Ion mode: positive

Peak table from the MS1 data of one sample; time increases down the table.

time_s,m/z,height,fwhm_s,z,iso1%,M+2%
937,490.443,1.0e1,3,-,-,-
937,154.973,9.1e0,5,-,-,-
937,282.288,6.1e0,6,-,-,-
937,618.590,2.6e1,7,-,-,-
937,643.607,1.3e1,4,-,-,-
937,105.953,9.1e0,4,-,-,-
938,146.984,2.8e1,9,-,-,-
938,256.924,1.5e1,5,-,-,-
938,284.922,3.4e1,6,-,-,-
938,526.540,3.0e1,5,-,-,-
938,632.626,2.7e1,7,-,-,-
938,574.521,2.2e1,4,-,-,-
938,520.495,2.0e1,4,-,-,-
938,525.523,1.9e1,7,-,-,-
938,256.918,1.9e1,8,-,-,-
938,637.304,6.1e0,3,-,-,-
939,622.639,2.7e1,5,-,-,-
939,616.593,2.7e1,4,-,-,-
939,537.523,1.6e1,5,-,-,-
939,583.575,1.5e1,3,-,-,-
939,570.604,1.4e1,3,-,-,-
939,145.961,3.2e1,5,-,-,-
939,595.612,2.4e1,8,-,-,-
939,523.506,1.6e1,3,-,-,-
939,136.031,1.1e1,5,-,-,-
940,648.650,2.6e1,8,-,-,-
940,563.541,2.2e1,5,-,-,-
940,715.201,1.7e1,7,-,-,-
940,698.663,1.1e1,5,-,-,-
940,626.668,1.0e1,6,-,-,-
940,554.563,3.5e1,4,-,-,-
940,182.189,1.4e1,5,-,-,-
940,507.481,1.0e1,3,-,-,-
940,167.991,7.1e0,3,-,-,-
941,636.640,2.8e1,6,-,-,-
941,103.962,1.6e1,4,-,-,-
941,668.599,9.1e0,5,-,-,-
941,399.308,9.1e0,3,-,-,-
941,602.577,2.8e1,8,-,-,-
941,508.487,2.0e1,7,-,-,-
941,273.178,1.4e1,4,-,-,-
941,518.475,1.4e1,4,-,-,-
942,630.604,3.4e1,9,-,-,-
942,186.980,3.2e1,4,-,-,-
942,101.511,2.0e1,5,-,-,-
942,138.978,1.7e1,4,-,-,-
942,661.666,1.3e1,5,-,-,-
942,682.638,1.3e1,4,-,-,-
942,689.664,1.2e1,5,-,-,-
942,171.149,8.1e0,4,-,-,-
942,604.594,3.1e1,7,-,-,-
942,841.516,2.8e1,5,-,-,-
942,660.644,2.3e1,9,-,-,-
942,632.608,2.3e1,3,-,-,-
942,547.507,2.2e1,10,-,-,-
942,603.566,2.2e1,8,-,-,-
942,678.690,2.0e1,3,-,-,-
942,556.591,1.5e1,4,-,-,-
943,594.609,3.6e1,6,-,-,-
943,142.994,2.4e1,16,-,-,-
943,413.269,1.3e1,5,-,-,-
943,124.085,7.1e0,3,-,-,-
943,185.115,6.1e0,3,-,-,-
943,284.917,3.6e1,4,-,-,-
943,522.510,2.9e1,5,-,-,-
943,842.532,2.8e1,4,-,-,-
943,610.629,2.6e1,7,-,-,-
943,602.568,2.5e1,9,-,-,-
943,652.674,2.3e1,11,-,-,-
943,656.623,1.9e1,7,-,-,-
943,644.621,1.7e1,5,-,-,-
943,597.640,1.4e1,5,-,-,-
944,512.521,2.4e1,10,-,-,-
944,659.625,1.6e1,5,-,-,-
944,722.763,6.0e0,3,-,-,-
944,565.556,2.3e1,4,-,-,-
944,577.547,2.2e1,5,-,-,-
944,637.658,2.2e1,5,-,-,-
944,663.662,2.0e1,5,-,-,-
944,112.087,1.1e1,6,-,-,-
944,170.096,1.0e1,3,-,-,-
945,494.808,1.7e1,4,-,-,-
945,286.910,1.4e1,4,-,-,-
945,113.970,5.1e0,4,-,-,-
945,618.607,3.5e1,11,-,-,-
945,560.523,2.2e1,6,-,-,-
945,138.982,2.1e1,7,-,-,-
945,549.525,1.9e1,5,-,-,-
946,648.650,2.6e1,8,-,-,-
946,102.131,2.3e1,12,-,-,-
946,614.556,2.0e1,5,-,-,-
946,579.571,3.5e1,6,-,-,-
946,528.560,1.4e1,4,-,-,-
946,136.028,1.1e1,2,-,-,-
946,215.136,8.1e0,5,-,-,-
947,689.667,1.4e1,4,-,-,-
947,496.492,2.6e1,4,-,-,-
947,593.590,2.2e1,5,-,-,-
947,764.462,8.1e0,3,-,-,-
948,186.984,2.9e1,4,-,-,-
948,245.884,2.5e1,6,-,-,-
948,397.217,2.4e1,3,-,-,-
948,708.741,7.2e0,4,-,-,-
948,145.959,2.7e1,5,-,-,-
948,650.656,2.6e1,6,-,-,-
948,595.610,2.4e1,6,-,-,-
949,634.633,3.3e1,14,-,-,-
949,510.503,2.9e1,4,-,-,-
949,146.986,2.8e1,6,-,-,-
949,541.564,1.8e1,7,-,-,-
949,520.469,1.6e1,5,-,-,-
949,928.241,1.2e1,4,-,-,-
949,167.991,8.1e0,3,-,-,-
949,591.570,2.8e1,12,-,-,-
949,560.529,2.6e1,4,-,-,-
949,619.591,2.3e1,4,-,-,-
949,621.610,2.2e1,8,-,-,-
949,546.518,2.0e1,6,-,-,-
949,599.532,1.0e1,5,-,-,-
949,125.971,5.8e0,7,-,-,-
950,245.889,3.6e1,4,-,-,-
950,604.588,3.4e1,8,-,-,-
950,568.574,3.1e1,5,-,-,-
950,536.519,3.0e1,9,-,-,-
950,540.555,2.5e1,3,-,-,-
950,630.597,2.3e1,6,-,-,-
950,643.611,1.4e1,7,-,-,-
950,574.539,3.1e1,5,-,-,-
950,561.516,1.7e1,9,-,-,-
951,616.590,3.2e1,7,-,-,-
951,646.628,2.6e1,5,-,-,-
951,551.529,2.6e1,4,-,-,-
951,606.605,3.5e1,5,-,-,-
951,652.685,2.5e1,4,-,-,-
951,215.125,1.4e1,4,-,-,-
951,683.577,7.1e0,5,-,-,-
952,648.640,3.0e1,11,-,-,-
952,142.994,2.1e1,8,-,-,-
952,528.553,1.4e1,4,-,-,-
952,615.577,1.3e1,3,-,-,-
952,140.962,1.1e1,9,-,-,-
952,471.342,6.1e0,3,-,-,-
952,563.543,3.2e1,6,-,-,-
952,579.556,2.7e1,4,-,-,-
952,583.619,1.2e1,2,-,-,-
952,170.096,9.1e0,6,-,-,-
952,102.072,8.1e0,4,-,-,-
952,467.434,5.1e0,4,-,-,-
953,223.991,3.6e1,9,-,-,-
953,603.557,1.8e1,4,-,-,-
953,547.512,1.5e1,4,-,-,-
953,555.577,1.3e1,5,-,-,-
953,622.636,3.1e1,5,1,52,-
953,526.533,2.7e1,7,-,-,-
953,102.083,1.1e1,5,-,-,-
953,598.637,1.0e1,5,-,-,-
953,443.358,1.0e1,4,-,-,-
953,470.476,1.0e1,6,-,-,-
953,732.741,8.8e0,5,-,-,-
953,929.296,6.1e0,4,-,-,-
954,406.334,3.3e1,9,-,-,-
954,115.967,1.7e1,8,-,-,-
954,608.624,3.5e1,9,-,-,-
954,102.128,2.2e1,3,-,-,-
954,284.921,2.2e1,5,-,-,-
954,927.238,1.4e1,4,-,-,-
955,510.516,2.6e1,4,-,-,-
955,660.653,2.3e1,11,-,-,-
955,512.527,2.2e1,6,-,-,-
955,539.533,1.4e1,4,-,-,-
955,547.497,1.3e1,4,-,-,-
955,101.016,9.2e0,3,-,-,-
955,513.521,8.0e0,6,-,-,-
955,610.638,3.5e1,5,-,-,-
955,588.557,3.2e1,17,1,56,-
955,636.628,2.7e1,4,-,-,-
955,631.605,1.6e1,4,-,-,-
955,637.646,1.5e1,4,-,-,-
955,167.992,7.1e0,3,-,-,-
956,112.519,3.3e1,16,-,-,-
956,586.531,2.0e1,9,-,-,-
956,576.547,3.6e1,10,-,-,-
956,692.704,1.6e1,5,-,-,-
956,165.995,1.6e1,3,-,-,-
956,494.467,1.5e1,3,-,-,-
956,533.495,1.4e1,4,-,-,-
956,149.937,9.1e0,7,-,-,-
956,716.204,8.3e0,5,-,-,-
956,527.542,8.3e0,4,-,-,-
957,596.607,3.6e1,11,-,-,-
957,593.595,2.9e1,3,-,-,-
957,649.624,2.8e1,5,-,-,-
957,574.542,2.6e1,5,-,-,-
957,605.587,2.5e1,12,-,-,-
957,498.503,2.3e1,9,-,-,-
957,100.956,1.2e1,12,-,-,-
958,638.656,3.5e1,5,-,-,-
958,630.602,2.9e1,5,-,-,-
958,927.255,2.2e1,6,-,-,-
958,145.959,2.1e1,8,-,-,-
